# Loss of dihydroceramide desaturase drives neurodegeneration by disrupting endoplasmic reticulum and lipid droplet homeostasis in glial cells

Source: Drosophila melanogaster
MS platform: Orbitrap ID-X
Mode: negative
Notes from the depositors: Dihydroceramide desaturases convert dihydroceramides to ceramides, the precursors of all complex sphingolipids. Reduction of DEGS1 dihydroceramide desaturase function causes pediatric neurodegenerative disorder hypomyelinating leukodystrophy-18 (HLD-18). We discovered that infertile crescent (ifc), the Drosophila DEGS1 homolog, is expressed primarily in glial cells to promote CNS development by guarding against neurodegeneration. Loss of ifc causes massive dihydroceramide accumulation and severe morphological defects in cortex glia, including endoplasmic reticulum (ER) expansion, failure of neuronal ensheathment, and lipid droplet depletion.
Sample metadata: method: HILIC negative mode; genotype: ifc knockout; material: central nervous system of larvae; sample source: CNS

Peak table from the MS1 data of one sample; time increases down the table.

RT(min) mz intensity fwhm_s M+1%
9.73 171.103 3.2e3 102 -
9.73 115.040 2.5e3 10 -
9.73 214.933 2.0e3 59 -
9.73 156.041 1.9e3 33 -
9.73 326.348 1.9e3 40 -
9.73 109.942 1.8e3 27 -
9.76 214.937 2.4e4 173 -
9.76 74.025 2.3e4 29 -
9.76 98.025 2.2e4 10 -
9.76 114.936 7.0e3 34 -
9.76 142.051 6.1e3 156 -
9.76 95.980 5.4e3 25 -
9.76 88.004 4.6e3 36 -
9.76 102.056 4.4e3 79 -
9.76 107.934 4.1e3 23 -
9.76 137.940 3.6e3 31 -
9.76 118.041 3.5e3 15 -
9.76 120.057 3.3e3 23 -
9.76 132.056 2.8e3 12 -
9.76 147.030 2.6e3 23 -
9.76 122.036 2.4e3 17 -
9.76 327.346 2.2e3 75 -
9.76 234.920 2.2e3 34 -
9.76 165.030 2.2e3 10 -
9.76 212.913 2.1e3 98 -
9.76 272.924 1.9e3 52 -
9.76 196.867 1.9e3 56 -
9.79 109.041 5.1e3 10 -
9.79 96.009 4.4e3 13 -
9.79 391.032 3.7e3 13 -
9.79 129.019 3.3e3 25 -
9.79 110.025 3.1e3 29 -
9.79 141.030 2.8e3 19 -
9.79 93.035 2.5e3 42 -
9.79 101.061 2.4e3 52 -
9.79 187.098 2.3e3 48 -
9.79 358.907 1.8e3 33 -
9.82 194.906 6.5e3 13 -
9.82 124.040 3.7e3 15 -
9.82 94.030 3.5e3 69 -
9.82 111.056 3.4e3 13 -
9.82 162.982 3.2e3 52 -
9.82 138.935 3.1e3 50 -
9.82 241.002 2.2e3 13 -
9.85 176.961 4.9e3 23 -
9.85 112.040 3.2e3 48 -
9.85 116.934 3.1e3 25 -
9.85 167.036 2.7e3 131 -
9.85 115.051 2.5e3 46 -
9.85 210.992 2.5e3 10 -
9.85 143.108 2.3e3 56 -
9.85 107.050 2.3e3 13 -
9.89 96.970 2.2e4 13 -
9.89 132.020 6.4e3 63 -
9.89 173.495 4.2e3 13 -
9.89 133.041 3.6e3 17 -
9.89 125.036 3.5e3 19 -
9.89 200.953 3.5e3 73 -
9.89 150.056 2.6e3 61 -
9.89 115.040 2.4e3 10 -
9.89 132.056 2.4e3 13 -
9.89 127.015 2.2e3 21 -
9.89 129.030 1.9e3 13 -
9.92 98.025 2.2e4 33 -
9.92 96.960 2.1e4 13 -
9.92 157.052 1.0e4 15 -
9.92 372.890 5.3e3 161 -
9.92 130.051 4.1e3 23 -
9.92 158.950 3.2e3 15 -
9.92 170.997 3.1e3 33 -
9.92 160.025 3.0e3 25 -
9.92 154.026 2.9e3 19 -
9.92 162.031 2.7e3 21 -
9.92 157.087 2.3e3 52 -
9.92 350.913 2.0e3 17 -
9.92 156.041 2.0e3 44 -
9.95 95.980 6.4e3 79 -
9.95 158.036 3.0e3 17 -
9.95 85.004 2.0e3 23 -
9.98 196.976 2.0e4 8 -
9.98 124.040 3.2e3 10 -
9.98 87.045 2.9e3 36 -
9.98 156.057 1.8e3 23 -
10.01 117.019 4.3e3 25 -
10.01 106.041 3.7e3 21 -
10.01 129.056 3.6e3 21 -
10.01 125.035 3.5e3 11 -
10.01 86.025 2.9e3 21 -
10.01 85.029 2.8e3 17 -
10.01 122.025 2.7e3 25 -
10.01 81.046 2.6e3 10 -
10.01 122.036 2.1e3 21 -
10.01 117.046 2.1e3 27 -
10.05 78.959 8.8e3 50 -
10.05 152.986 4.8e3 10 -
10.05 138.031 4.4e3 19 -
10.05 108.020 3.5e3 17 -
10.05 112.004 3.2e3 10 -
10.05 123.056 2.8e3 25 -
10.05 105.046 2.8e3 19 -
10.05 150.989 1.8e3 144 -
10.08 274.882 3.2e3 29 -
10.08 115.040 3.0e3 23 -
10.08 160.025 2.2e3 10 -
10.08 107.050 2.2e3 17 -
10.08 350.912 2.0e3 15 -
10.11 94.013 3.9e3 11 -
10.11 157.949 3.1e3 15 -
10.11 98.967 2.8e3 38 -
10.14 74.994 3.8e3 36 -
10.14 116.934 2.5e3 15 -
10.14 93.034 2.3e3 12 -
10.17 112.004 2.7e3 17 -
10.17 123.020 1.8e3 40 -
10.21 194.906 7.4e3 31 -
10.21 117.019 4.4e3 21 -
10.21 109.041 4.2e3 27 -
10.21 108.020 3.1e3 8 -
10.21 317.860 3.0e3 40 -
10.21 170.997 2.9e3 10 -
10.21 105.046 2.2e3 12 -
10.21 81.046 2.2e3 19 -
10.24 327.840 8.1e3 31 -
10.24 75.009 4.7e3 125 -
10.24 118.041 4.0e3 21 -
10.24 94.013 3.6e3 8 -
10.24 112.040 3.1e3 8 -
10.24 85.029 3.1e3 31 -
10.24 160.025 2.8e3 10 -
10.24 132.057 2.6e3 23 -
10.24 146.036 2.2e3 77 -
10.24 160.015 2.0e3 46 -
10.24 548.852 2.0e3 54 -
10.27 526.886 9.0e3 102 -
10.27 548.868 8.5e3 54 -
10.27 137.036 3.8e3 23 -
10.27 124.040 3.7e3 19 -
10.27 100.040 3.2e3 15 -
10.27 225.004 3.0e3 19 -
10.27 127.051 2.8e3 19 -
10.27 215.937 2.8e3 167 -
10.27 154.026 2.6e3 27 -
10.27 94.991 2.5e3 13 -
10.27 214.933 2.2e3 36 -
10.27 146.025 2.2e3 63 -
10.27 135.056 2.1e3 8 -
10.27 151.051 1.9e3 12 -
10.27 194.047 1.9e3 149 -
10.27 165.030 1.9e3 33 -
10.27 184.052 1.8e3 115 -
10.27 234.920 1.8e3 42 -
10.30 116.025 5.5e3 58 -
10.30 216.934 3.2e3 165 -
10.30 110.025 3.1e3 29 -
10.30 158.036 3.1e3 13 -
10.30 336.845 3.0e3 46 -
10.30 136.040 2.9e3 13 -
10.30 107.050 2.2e3 21 -
10.30 169.098 1.8e3 27 -
10.33 114.936 6.5e3 29 -
10.33 129.056 3.5e3 27 -
10.33 162.031 2.5e3 13 -
10.33 150.056 2.1e3 25 -
10.33 122.036 2.0e3 10 -
10.37 154.942 3.6e3 23 -
10.37 144.057 3.3e3 102 -
10.37 144.020 3.0e3 17 -
10.37 87.045 2.9e3 15 -
10.37 103.015 2.7e3 29 -
10.37 108.045 2.3e3 56 -
10.37 155.046 2.3e3 10 -
10.37 149.035 2.0e3 36 -
10.37 170.036 1.9e3 87 -
10.37 87.003 1.9e3 35 -
10.37 85.004 1.9e3 38 -
10.40 91.030 2.3e4 50 -
10.40 157.052 1.1e4 29 -
10.40 106.041 3.8e3 19 -
10.40 108.020 3.6e3 15 -
10.40 141.030 3.6e3 11 -
10.40 111.056 3.1e3 21 -
10.40 115.040 2.8e3 11 -
10.40 170.997 2.5e3 21 -
10.40 173.047 1.8e3 25 -
10.43 138.031 4.7e3 25 -
10.43 135.945 4.6e3 29 -
10.43 133.041 4.4e3 15 -
10.43 138.935 3.0e3 23 -
10.43 157.949 2.9e3 17 -
10.43 127.897 2.6e3 33 -
10.43 139.051 2.5e3 42 -
10.43 327.309 1.9e3 140 -
10.43 185.118 1.8e3 38 -
10.46 93.019 5.2e3 44 -
10.46 136.040 3.5e3 8 -
10.46 116.934 2.8e3 15 -
10.46 199.170 2.3e3 58 -
10.46 84.020 1.8e3 90 -
10.49 112.040 3.0e3 17 -
10.49 158.925 2.4e3 17 -
